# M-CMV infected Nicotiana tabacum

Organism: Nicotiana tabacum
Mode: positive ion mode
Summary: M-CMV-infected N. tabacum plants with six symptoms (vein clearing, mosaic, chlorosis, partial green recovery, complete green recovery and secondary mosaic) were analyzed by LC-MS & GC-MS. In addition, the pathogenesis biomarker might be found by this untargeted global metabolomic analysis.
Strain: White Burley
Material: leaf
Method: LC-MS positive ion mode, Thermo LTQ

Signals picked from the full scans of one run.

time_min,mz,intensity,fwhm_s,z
3.88,389.4,2.5e4,3,-
3.88,366.3,2.4e4,3,-
3.88,671.5,2.3e4,2,1
3.88,559.5,1.4e4,10,-
3.89,821.2,8.1e4,2,1
3.89,822.1,3.7e4,4,-
3.89,838.0,2.2e4,1,-
3.89,354.4,2.0e4,2,-
3.89,845.6,1.8e4,2,1
3.89,844.5,1.7e4,2,-
3.89,397.4,1.7e4,3,-
3.89,554.2,1.6e4,6,-
3.89,344.3,1.5e4,4,-
3.90,823.2,8.2e4,2,1
3.90,843.5,2.0e4,3,-
3.90,336.3,1.6e4,4,-
3.90,501.3,2.8e4,2,1
3.90,510.3,2.7e4,3,-
3.90,439.5,1.5e4,6,-
3.90,268.3,1.4e4,3,-
3.91,217.2,5.0e4,6,-
3.91,246.3,2.5e4,2,-
3.91,440.5,2.2e4,2,-
3.91,495.3,1.6e4,9,-
3.91,518.3,1.6e4,6,-
3.91,434.3,1.6e4,3,-
3.92,373.2,6.6e4,2,1
3.92,171.2,5.0e4,3,-
3.92,477.5,4.1e4,2,-
3.92,476.4,3.8e4,2,-
3.92,323.3,3.7e4,2,-
3.92,250.1,3.3e4,2,-
3.92,478.5,2.8e4,3,-
3.92,468.2,2.2e4,3,-
3.92,587.2,1.6e4,3,1
3.92,483.3,1.5e4,3,-
3.92,470.3,1.5e4,3,-
3.92,228.1,7.1e4,2,1
3.92,467.6,6.8e4,3,-
3.92,233.2,4.0e4,2,-
3.92,482.9,2.7e4,3,-
3.92,406.5,2.3e4,3,-
3.92,193.2,1.9e4,3,-
3.94,319.2,5.0e4,2,-
3.94,338.4,2.6e4,2,-
3.94,363.2,1.8e4,2,-
3.94,146.1,1.6e4,47,-
3.95,464.4,2.1e4,16,-
3.95,362.3,2.1e4,2,-
3.95,442.5,3.9e4,3,-
3.95,443.5,2.2e4,3,-
3.95,357.3,2.0e4,3,-
3.95,368.3,1.5e4,3,-
3.96,355.4,3.3e4,3,-
3.96,356.4,2.9e4,2,-
3.96,306.0,2.4e4,2,-
3.96,333.3,2.3e4,2,-
3.96,316.3,1.7e4,3,-
3.96,359.4,1.7e4,3,-
3.97,430.4,3.7e4,5,1
3.97,238.2,2.8e4,2,-
3.97,421.3,2.5e4,3,-
3.97,466.4,1.8e4,3,-
3.97,310.3,1.5e4,3,-
3.97,446.4,5.8e4,2,1
3.98,346.4,1.8e4,5,-
3.98,496.5,1.6e4,2,-
3.99,303.4,6.7e4,3,-
3.99,326.3,3.4e4,2,-
3.99,221.4,3.2e4,2,-
3.99,327.3,1.4e4,4,-
3.99,625.2,6.8e4,2,-
3.99,626.3,6.6e4,3,1
3.99,320.0,4.7e4,2,-
3.99,318.2,3.4e4,2,-
3.99,603.2,3.1e4,3,1
3.99,604.3,2.6e4,3,1
3.99,299.3,2.2e4,2,-
3.99,321.2,2.1e4,2,-
3.99,322.2,1.6e4,4,-
4.00,262.2,5.2e4,2,-
4.00,457.3,4.7e4,2,1
4.00,323.4,4.6e4,2,-
4.00,479.5,3.1e4,2,-
4.01,473.8,3.3e4,2,-
4.01,398.3,2.7e4,3,-
4.01,290.1,2.6e4,4,-
4.01,213.1,2.1e4,8,-
4.01,453.3,1.8e4,4,-
4.01,264.2,1.7e4,2,-
4.01,289.2,1.5e4,6,-
4.01,155.1,1.5e4,32,-
4.01,401.3,1.5e4,3,-
4.02,187.1,6.1e4,3,-
4.02,511.6,3.8e4,2,1
4.02,452.4,1.8e4,8,-
4.02,494.0,1.5e4,2,-
4.02,512.2,2.0e4,5,-
4.02,407.5,1.7e4,2,-
4.02,366.3,1.5e4,3,-
4.02,461.7,1.5e4,7,-
4.03,308.3,5.9e4,3,-
4.03,224.1,3.5e4,3,-
4.03,225.2,2.8e4,2,-
4.03,346.3,2.5e4,3,-
4.03,282.2,2.2e4,2,-
4.03,247.2,1.7e4,3,-
4.04,414.5,2.1e4,6,-
4.05,246.1,3.1e4,3,-
4.05,476.1,2.0e4,2,-
4.05,410.5,1.8e4,2,-
4.05,441.5,1.7e4,3,-
4.05,475.4,1.5e4,4,-
4.05,507.5,1.5e4,9,-
4.05,334.3,1.4e4,5,-
4.06,533.7,6.0e4,3,-
4.06,477.2,1.4e4,4,-
4.07,700.2,4.1e4,4,1
4.07,805.5,3.8e4,3,-
4.07,806.4,3.3e4,2,1
4.07,534.4,3.2e4,3,1
4.07,292.3,3.2e4,3,-
4.07,876.3,2.4e4,3,1
4.07,867.5,1.8e4,4,-
4.07,503.4,1.7e4,5,-
4.07,340.3,4.2e4,2,1
4.07,192.1,2.7e4,2,-
4.07,602.5,1.8e4,3,-
4.07,242.2,1.8e4,2,-
4.07,539.4,1.7e4,3,1
4.07,333.2,1.5e4,3,-
4.07,519.3,1.4e4,3,-
4.08,294.3,1.8e4,3,-
4.08,522.5,1.6e4,5,-
4.09,86.3,2.5e4,4,-
4.09,392.2,2.1e4,4,-
4.09,836.9,2.0e4,2,-
4.09,274.2,1.7e4,2,-
4.09,411.5,1.5e4,4,-
4.10,555.5,3.1e4,2,-
4.10,115.1,2.2e4,61,-
4.12,249.2,7.8e4,2,-
4.12,227.1,3.7e4,2,-
4.12,839.2,3.4e4,2,-
4.12,840.1,3.0e4,2,-
4.12,268.1,2.9e4,2,-
4.12,469.5,2.4e4,3,1
4.12,243.3,1.7e4,4,-
4.13,837.7,6.6e4,3,-
4.13,351.5,4.0e4,2,1
4.13,536.3,2.7e4,3,-
4.13,578.2,2.0e4,3,-
4.13,528.4,1.8e4,2,-
4.13,397.4,1.5e4,4,-
4.13,577.4,3.0e4,3,-
4.13,910.6,2.1e4,1,1
4.13,376.4,2.1e4,5,-
4.13,298.3,1.5e4,3,-
4.13,578.9,1.5e4,5,-
4.13,515.5,1.5e4,6,-
4.13,439.5,1.5e4,3,-
4.13,568.6,1.4e4,5,-
4.14,483.3,2.4e4,3,-
4.14,191.1,2.3e4,2,-
4.15,374.3,3.2e4,2,-
4.15,251.2,2.0e4,2,-
4.16,593.2,3.9e4,1,1
4.16,570.4,2.4e4,3,1
4.16,575.5,2.2e4,3,1
4.16,233.2,1.8e4,8,-
4.16,248.2,1.6e4,3,-
4.17,897.9,7.1e4,3,1
4.17,592.4,3.9e4,3,-
4.17,419.4,3.7e4,3,-
4.17,520.1,2.0e4,3,-
4.17,547.6,1.7e4,5,-
4.18,599.2,7.9e4,2,1
4.18,209.1,7.7e4,2,-
4.18,548.2,7.0e4,2,1
4.18,553.4,3.5e4,3,1
4.18,519.5,1.6e4,4,-
4.18,216.2,7.2e4,2,-
4.18,241.2,4.0e4,2,-
4.18,299.3,3.4e4,2,-
4.18,389.4,3.0e4,2,-
4.18,238.3,2.7e4,3,-
4.18,303.5,2.2e4,3,-
4.18,525.6,1.7e4,3,-
4.18,411.5,1.6e4,2,-
4.19,412.5,4.6e4,3,-
4.19,353.3,3.8e4,2,1
4.19,462.5,3.4e4,2,1
4.19,397.3,3.2e4,2,1
4.19,505.4,3.1e4,3,1
4.19,494.4,1.9e4,4,-
4.19,416.4,1.7e4,4,-
4.19,427.6,1.6e4,3,-
4.20,420.4,3.3e4,2,1
4.20,621.8,3.1e4,2,-
4.20,606.2,3.0e4,3,1
